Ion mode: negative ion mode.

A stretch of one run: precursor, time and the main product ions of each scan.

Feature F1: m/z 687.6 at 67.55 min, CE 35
strong (>30%): 641.5 642.5

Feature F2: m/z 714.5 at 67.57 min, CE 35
strong (>30%): 279.2 255.2 277.2
medium (5-30%): 452.1 280.2 278.3 256.2 459.2 453.2

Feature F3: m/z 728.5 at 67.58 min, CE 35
strong (>30%): 267.2 281.2
medium (5-30%): 478.2 659.1 268.3 295.3 710.1 282.3 660.2 253.1 479.3
weak (<5%): 668.3

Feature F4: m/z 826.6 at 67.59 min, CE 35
strong (>30%): 766.3 767.4
medium (5-30%): 764.3 765.6

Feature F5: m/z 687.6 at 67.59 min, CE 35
strong (>30%): 641.5
medium (5-30%): 642.5

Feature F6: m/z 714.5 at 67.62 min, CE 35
strong (>30%): 279.1 255.2
medium (5-30%): 277.1 452.2 280.2 256.3 453.3

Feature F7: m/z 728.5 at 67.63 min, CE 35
strong (>30%): 267.1 281.2
medium (5-30%): 478.3 659.2 268.2 295.4 660.3 282.3 464.3
weak (<5%): 253.3 709.7 710.3

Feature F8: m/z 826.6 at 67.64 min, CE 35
strong (>30%): 766.4 767.4
medium (5-30%): 765.7 764.3

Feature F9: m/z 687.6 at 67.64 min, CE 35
strong (>30%): 641.5 642.6

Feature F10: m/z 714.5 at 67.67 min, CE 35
strong (>30%): 279.2 255.2 277.2
medium (5-30%): 452.2 280.3 453.2 278.1 459.2 256.1

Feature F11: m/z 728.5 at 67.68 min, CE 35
strong (>30%): 267.1 281.2
medium (5-30%): 478.3 268.2 659.5 282.2 295.3 710.2 253.1
weak (<5%): 464.2 658.9

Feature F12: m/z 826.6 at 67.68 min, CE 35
strong (>30%): 766.3
medium (5-30%): 767.4 765.6 764.3

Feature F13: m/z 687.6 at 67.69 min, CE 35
strong (>30%): 641.5
medium (5-30%): 642.6

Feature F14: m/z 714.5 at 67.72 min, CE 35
strong (>30%): 279.2 255.3 277.2
medium (5-30%): 452.1 280.2 278.3 256.2

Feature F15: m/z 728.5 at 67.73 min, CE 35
strong (>30%): 267.2 281.2
medium (5-30%): 268.3 478.1 295.2 659.3 282.3 709.8 253.3 660.3 668.1

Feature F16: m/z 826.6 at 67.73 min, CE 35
strong (>30%): 766.3 767.3
medium (5-30%): 765.6 764.3
weak (<5%): 779.8

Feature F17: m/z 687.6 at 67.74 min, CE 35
strong (>30%): 641.5
medium (5-30%): 642.6

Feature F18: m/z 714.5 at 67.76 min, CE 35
strong (>30%): 279.2 255.2 277.1
medium (5-30%): 452.2 280.2 256.3
weak (<5%): 453.3

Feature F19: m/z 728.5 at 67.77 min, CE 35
strong (>30%): 267.2 281.1
medium (5-30%): 268.2 478.3 659.2 295.2 282.2 464.1 710.0 253.3
weak (<5%): 660.3

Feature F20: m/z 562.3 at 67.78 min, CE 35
strong (>30%): 502.2
medium (5-30%): 503.1

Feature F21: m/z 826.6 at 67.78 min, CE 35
strong (>30%): 766.4
medium (5-30%): 767.4 765.7 764.4
weak (<5%): 778.0

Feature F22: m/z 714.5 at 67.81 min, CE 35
strong (>30%): 279.2 255.2 277.2
medium (5-30%): 452.2 280.3 278.3 256.2 453.3

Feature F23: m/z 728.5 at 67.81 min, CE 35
strong (>30%): 267.2 281.2
medium (5-30%): 478.2 268.2 295.3 659.2 282.3 709.9 660.4 253.1

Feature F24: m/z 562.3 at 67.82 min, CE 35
strong (>30%): 502.1
medium (5-30%): 503.2

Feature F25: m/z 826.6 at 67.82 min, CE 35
strong (>30%): 766.4
medium (5-30%): 767.4 764.4 765.6
weak (<5%): 780.2

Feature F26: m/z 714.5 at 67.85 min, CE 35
strong (>30%): 279.2 255.2 277.2
medium (5-30%): 452.1 280.2 278.2 256.4
weak (<5%): 453.1

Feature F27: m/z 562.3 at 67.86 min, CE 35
strong (>30%): 502.2
medium (5-30%): 503.2

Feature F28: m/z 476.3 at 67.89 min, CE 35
strong (>30%): 279.2
medium (5-30%): 280.1
weak (<5%): 461.2

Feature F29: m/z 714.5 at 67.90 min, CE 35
strong (>30%): 279.2 255.1 277.2
medium (5-30%): 452.2 280.2 256.2 278.2

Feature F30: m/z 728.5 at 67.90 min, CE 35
strong (>30%): 267.2 281.2
medium (5-30%): 478.2 268.2 659.2 295.2 253.3 660.2 282.3
weak (<5%): 464.2 709.5 710.2

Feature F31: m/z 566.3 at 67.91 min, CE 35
strong (>30%): 506.2
medium (5-30%): 507.3
weak (<5%): 504.2

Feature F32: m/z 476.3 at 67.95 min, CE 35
strong (>30%): 279.2
medium (5-30%): 280.3

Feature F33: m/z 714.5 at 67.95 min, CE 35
strong (>30%): 279.2 255.2 277.2
medium (5-30%): 452.2 280.2 278.5 256.3
weak (<5%): 453.2 459.2

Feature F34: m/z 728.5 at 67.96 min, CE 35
strong (>30%): 267.2 281.3
medium (5-30%): 478.2 268.2 659.1 295.3 282.2 710.2 253.2 660.3 464.3

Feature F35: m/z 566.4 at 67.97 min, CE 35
strong (>30%): 506.2
medium (5-30%): 507.2

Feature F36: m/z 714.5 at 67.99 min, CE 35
strong (>30%): 279.2 255.2 277.2
medium (5-30%): 452.2 280.2 256.2
weak (<5%): 453.3

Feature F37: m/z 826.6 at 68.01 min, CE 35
strong (>30%): 766.4
medium (5-30%): 767.3 764.4 765.6

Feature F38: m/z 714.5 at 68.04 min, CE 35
strong (>30%): 279.2 255.2 277.2
medium (5-30%): 280.3 452.2 278.2 256.3
weak (<5%): 453.1

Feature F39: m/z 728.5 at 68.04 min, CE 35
strong (>30%): 267.1 281.2
medium (5-30%): 478.3 659.2 268.2 295.3 253.2 282.2
weak (<5%): 710.2 464.1 660.2

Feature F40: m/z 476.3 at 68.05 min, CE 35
strong (>30%): 279.1
medium (5-30%): 280.3 461.2

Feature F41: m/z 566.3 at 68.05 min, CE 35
strong (>30%): 506.2
medium (5-30%): 507.2

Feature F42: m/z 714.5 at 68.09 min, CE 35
strong (>30%): 279.2 255.3 277.2
medium (5-30%): 452.3 280.3 278.3 256.3

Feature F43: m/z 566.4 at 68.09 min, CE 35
strong (>30%): 506.1
medium (5-30%): 507.2

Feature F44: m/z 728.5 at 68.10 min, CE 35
strong (>30%): 267.2 281.1
medium (5-30%): 478.2 659.2 268.2 295.2 253.2 660.3 282.2 710.1
weak (<5%): 709.4 464.3

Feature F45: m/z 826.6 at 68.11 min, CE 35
strong (>30%): 766.3 767.3
medium (5-30%): 764.2 765.4

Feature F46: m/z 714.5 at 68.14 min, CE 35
strong (>30%): 279.2 277.1 255.2
medium (5-30%): 452.2 280.2 453.2 256.2 278.2

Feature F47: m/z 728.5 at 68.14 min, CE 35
strong (>30%): 267.2 281.2
medium (5-30%): 268.3 478.1 659.2 282.3 710.0 295.3 253.3
weak (<5%): 464.3

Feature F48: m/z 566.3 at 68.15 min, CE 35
strong (>30%): 506.2
medium (5-30%): 507.2

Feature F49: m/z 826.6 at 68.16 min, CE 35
strong (>30%): 766.3
medium (5-30%): 767.4 764.3

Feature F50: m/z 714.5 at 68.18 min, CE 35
strong (>30%): 279.2 255.2 277.2
medium (5-30%): 452.1 280.2 256.2 278.2

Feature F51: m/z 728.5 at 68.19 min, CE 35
strong (>30%): 267.2 281.2
medium (5-30%): 478.3 659.2 268.3 710.2 282.3
weak (<5%): 295.3 668.2 709.1

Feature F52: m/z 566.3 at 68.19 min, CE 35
strong (>30%): 506.1
medium (5-30%): 507.3

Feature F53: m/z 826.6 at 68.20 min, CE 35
strong (>30%): 766.4 767.3
medium (5-30%): 764.3 765.6

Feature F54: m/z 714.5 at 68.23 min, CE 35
strong (>30%): 279.2 255.2 452.1 277.2
medium (5-30%): 280.2 256.2 278.5 476.2
weak (<5%): 453.2

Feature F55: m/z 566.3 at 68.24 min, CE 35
strong (>30%): 506.1
medium (5-30%): 507.2

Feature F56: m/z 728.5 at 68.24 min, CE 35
strong (>30%): 267.2 281.3
medium (5-30%): 268.2 659.2 478.3 253.2 709.8 668.1 282.3
weak (<5%): 295.4

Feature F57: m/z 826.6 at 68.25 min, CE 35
strong (>30%): 766.4
medium (5-30%): 767.4 765.7 764.3 777.9

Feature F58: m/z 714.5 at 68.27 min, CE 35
strong (>30%): 279.2 255.2
medium (5-30%): 277.2 452.2 280.2 278.4 256.2
weak (<5%): 459.2

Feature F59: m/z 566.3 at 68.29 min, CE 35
strong (>30%): 506.2
medium (5-30%): 507.1

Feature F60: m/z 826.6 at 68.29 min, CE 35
strong (>30%): 766.3
medium (5-30%): 767.3 765.6 764.3
